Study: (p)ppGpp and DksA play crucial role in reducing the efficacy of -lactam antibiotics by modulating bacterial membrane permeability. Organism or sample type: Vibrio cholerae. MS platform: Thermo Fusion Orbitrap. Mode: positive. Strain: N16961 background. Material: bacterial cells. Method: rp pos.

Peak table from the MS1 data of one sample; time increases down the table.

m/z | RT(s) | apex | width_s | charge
531.408 | 628 | 3.1e4 | 23 | 1
764.417 | 628 | 2.9e4 | 30 | 1
277.217 | 628 | 1.9e4 | 35 | -
708.455 | 628 | 1.6e4 | 18 | -
393.298 | 628 | 1.3e4 | 44 | -
125.039 | 628 | 8.1e3 | 25 | -
360.211 | 630 | 2.1e4 | 34 | -
706.503 | 630 | 1.9e4 | 11 | -
553.389 | 630 | 1.5e4 | 18 | -
233.190 | 630 | 1.2e4 | 14 | -
353.266 | 630 | 1.2e4 | 19 | -
513.643 | 630 | 1.1e4 | 7 | -
312.363 | 631 | 4.1e4 | 9 | -
429.405 | 631 | 4.1e4 | 9 | 1
577.357 | 631 | 3.9e4 | 11 | 2
457.436 | 631 | 3.8e4 | 9 | -
789.669 | 631 | 3.5e4 | 7 | -
284.331 | 631 | 2.8e4 | 7 | -
395.277 | 631 | 1.9e4 | 19 | -
538.519 | 631 | 1.6e4 | 19 | -
471.416 | 631 | 1.6e4 | 7 | -
353.241 | 631 | 1.4e4 | 28 | -
343.734 | 631 | 1.1e4 | 28 | -
281.248 | 633 | 3.5e4 | 9 | -
321.240 | 633 | 3.5e4 | 9 | -
355.284 | 633 | 1.8e4 | 21 | -
414.430 | 633 | 1.4e4 | 11 | -
287.201 | 635 | 4.0e4 | 16 | -
447.250 | 635 | 3.5e4 | 7 | -
319.225 | 635 | 1.8e4 | 18 | -
431.155 | 635 | 1.6e4 | 11 | -
575.490 | 635 | 1.5e4 | 9 | -
687.979 | 635 | 1.1e4 | 20 | -
249.185 | 635 | 6.0e3 | 9 | -
415.183 | 637 | 1.3e4 | 9 | -
528.499 | 637 | 1.3e4 | 12 | -
649.551 | 637 | 1.3e4 | 16 | -
620.437 | 637 | 1.1e4 | 7 | -
703.451 | 638 | 2.1e4 | 25 | -
679.600 | 638 | 7.2e3 | 11 | -
355.734 | 640 | 4.8e4 | 25 | 2
371.709 | 640 | 2.6e4 | 28 | 2
434.266 | 640 | 2.3e4 | 12 | -
344.316 | 640 | 2.2e4 | 5 | -
675.475 | 640 | 1.9e4 | 27 | -
253.217 | 640 | 1.9e4 | 21 | -
663.443 | 640 | 9.4e3 | 11 | -
360.746 | 640 | 9.1e3 | 11 | -
695.465 | 642 | 3.8e4 | 23 | 2
433.352 | 642 | 3.6e4 | 9 | -
319.284 | 642 | 3.5e4 | 9 | -
228.196 | 642 | 2.5e4 | 11 | -
664.705 | 642 | 2.4e4 | 23 | -
421.223 | 642 | 2.4e4 | 7 | -
353.719 | 642 | 9.1e3 | 11 | -
285.221 | 642 | 8.9e3 | 11 | -
693.455 | 642 | 7.5e3 | 7 | -
129.091 | 642 | 6.7e3 | 9 | -
376.342 | 644 | 4.6e4 | 7 | -
307.190 | 644 | 3.8e4 | 9 | -
329.172 | 644 | 2.7e4 | 7 | -
703.952 | 644 | 1.3e4 | 21 | -
664.684 | 644 | 1.1e4 | 9 | -
392.288 | 644 | 8.1e3 | 41 | -
737.581 | 644 | 7.4e3 | 14 | -
465.249 | 646 | 3.2e4 | 7 | -
323.219 | 646 | 2.8e4 | 11 | -
691.951 | 646 | 2.5e4 | 18 | -
664.277 | 646 | 1.4e4 | 21 | -
825.560 | 646 | 8.6e3 | 14 | -
438.503 | 647 | 4.2e4 | 14 | 1
275.201 | 647 | 4.1e4 | 9 | -
352.739 | 647 | 2.7e4 | 30 | -
391.225 | 647 | 1.0e4 | 11 | -
318.264 | 647 | 9.4e3 | 9 | -
237.221 | 647 | 9.4e3 | 9 | -
526.520 | 649 | 3.4e4 | 14 | 1
697.479 | 649 | 1.9e4 | 34 | 2
373.763 | 649 | 1.5e4 | 25 | -
333.300 | 649 | 8.6e3 | 21 | -
752.521 | 651 | 3.0e4 | 18 | 1
384.746 | 651 | 2.3e4 | 11 | -
316.285 | 651 | 1.9e4 | 16 | -
369.750 | 651 | 1.8e4 | 18 | 2
277.216 | 651 | 1.7e4 | 9 | -
265.253 | 651 | 1.6e4 | 9 | -
459.329 | 651 | 1.3e4 | 9 | -
245.051 | 651 | 1.3e4 | 133 | -
766.532 | 653 | 4.6e4 | 11 | -
328.285 | 653 | 3.7e4 | 7 | -
749.533 | 653 | 3.5e4 | 18 | 1
414.321 | 653 | 3.3e4 | 7 | -
810.558 | 653 | 3.1e4 | 7 | -
551.504 | 653 | 3.0e4 | 21 | 1
282.279 | 653 | 2.2e4 | 11 | -
759.449 | 653 | 1.7e4 | 14 | -
882.570 | 653 | 1.7e4 | 9 | -
708.517 | 653 | 1.6e4 | 28 | -
463.399 | 653 | 1.5e4 | 9 | 3
514.651 | 653 | 1.4e4 | 16 | -
678.508 | 653 | 1.2e4 | 21 | -
722.166 | 653 | 1.1e4 | 9 | -
735.190 | 653 | 1.0e4 | 16 | -
628.267 | 653 | 1.0e4 | 12 | -
467.102 | 653 | 9.2e3 | 28 | -
683.434 | 654 | 4.8e4 | 7 | -
377.738 | 654 | 4.7e4 | 16 | 2
371.163 | 654 | 4.7e4 | 11 | -
466.293 | 654 | 4.5e4 | 9 | -
727.461 | 654 | 4.1e4 | 7 | 1
573.400 | 654 | 2.4e4 | 7 | -
617.426 | 654 | 2.2e4 | 7 | -
712.512 | 654 | 2.1e4 | 14 | -
429.198 | 654 | 1.7e4 | 9 | -
589.519 | 654 | 1.1e4 | 16 | -
247.206 | 654 | 1.1e4 | 18 | -
563.503 | 654 | 9.9e3 | 12 | -
331.227 | 654 | 7.9e3 | 16 | -
129.030 | 656 | 4.8e4 | 120 | -
337.183 | 656 | 4.7e4 | 7 | -
766.559 | 656 | 3.9e4 | 18 | -
588.502 | 656 | 1.7e4 | 25 | -
560.470 | 656 | 1.7e4 | 25 | -
445.171 | 656 | 1.6e4 | 9 | -
344.225 | 656 | 1.4e4 | 11 | -
443.298 | 656 | 1.4e4 | 7 | -
283.203 | 656 | 1.4e4 | 9 | -
271.206 | 656 | 9.3e3 | 28 | -
467.277 | 656 | 9.2e3 | 18 | -
695.485 | 658 | 2.5e4 | 16 | 1
351.251 | 658 | 2.1e4 | 9 | -
385.724 | 658 | 1.1e4 | 14 | -
130.159 | 658 | 9.8e3 | 60 | -
109.076 | 658 | 9.1e3 | 59 | -
186.004 | 660 | 2.9e4 | 11 | -
168.980 | 660 | 1.9e4 | 126 | -
273.221 | 660 | 1.1e4 | 35 | -
443.808 | 660 | 1.1e4 | 11 | -
742.500 | 660 | 9.4e3 | 7 | -
421.794 | 660 | 8.6e3 | 11 | -
450.319 | 662 | 4.7e4 | 7 | -
583.442 | 662 | 4.3e4 | 9 | -
376.174 | 662 | 3.7e4 | 12 | -
693.477 | 662 | 3.7e4 | 9 | 1
627.467 | 662 | 2.9e4 | 9 | -
737.501 | 662 | 2.2e4 | 7 | -
606.376 | 662 | 2.0e4 | 7 | -
776.574 | 662 | 2.0e4 | 12 | 1
733.546 | 662 | 1.9e4 | 30 | -
551.871 | 663 | 4.7e4 | 9 | 2
299.294 | 663 | 3.4e4 | 7 | -
642.603 | 663 | 3.1e4 | 7 | -
446.384 | 663 | 3.0e4 | 7 | -
677.582 | 663 | 2.9e4 | 12 | -
246.624 | 663 | 2.6e4 | 5 | -
614.573 | 663 | 2.6e4 | 11 | -
706.501 | 663 | 2.0e4 | 9 | -
587.465 | 663 | 1.9e4 | 16 | -
677.497 | 663 | 1.8e4 | 21 | -
582.509 | 663 | 1.6e4 | 16 | -
553.369 | 663 | 1.5e4 | 18 | -
532.501 | 663 | 1.2e4 | 36 | -
372.293 | 663 | 1.2e4 | 18 | -
237.221 | 663 | 9.4e3 | 27 | -
416.356 | 665 | 3.5e4 | 9 | -
235.206 | 665 | 2.6e4 | 14 | -
888.634 | 665 | 2.5e4 | 7 | 2
352.321 | 665 | 2.4e4 | 7 | -
355.003 | 665 | 2.0e4 | 66 | -
749.517 | 665 | 1.1e4 | 14 | -
361.327 | 667 | 4.7e4 | 11 | -
695.354 | 667 | 4.1e4 | 25 | -
685.711 | 667 | 4.1e4 | 25 | -
531.498 | 667 | 3.8e4 | 46 | 2
648.470 | 667 | 7.3e3 | 7 | -
319.284 | 669 | 4.4e4 | 9 | -
336.311 | 669 | 3.1e4 | 11 | -
658.440 | 669 | 1.0e4 | 11 | -
407.337 | 670 | 4.8e4 | 16 | -
690.733 | 670 | 4.0e4 | 25 | 1
690.274 | 670 | 2.8e4 | 11 | 1
528.499 | 670 | 2.0e4 | 9 | -
358.242 | 670 | 1.4e4 | 18 | -
790.431 | 670 | 1.3e4 | 18 | -
366.235 | 670 | 9.9e3 | 20 | -
172.751 | 672 | 2.4e4 | 18 | -
689.402 | 672 | 1.7e4 | 20 | -
763.593 | 672 | 1.4e4 | 20 | -
339.289 | 672 | 1.3e4 | 7 | -
639.567 | 672 | 1.3e4 | 11 | -
716.964 | 672 | 8.9e3 | 9 | -
744.426 | 672 | 8.7e3 | 12 | -
507.270 | 674 | 3.7e4 | 9 | -
449.267 | 674 | 2.7e4 | 7 | -
678.472 | 674 | 2.7e4 | 12 | 1
690.337 | 674 | 2.7e4 | 16 | 1
690.300 | 674 | 2.2e4 | 14 | 1
690.699 | 674 | 1.8e4 | 21 | 1
172.753 | 674 | 1.3e4 | 14 | -
374.715 | 674 | 1.3e4 | 18 | -
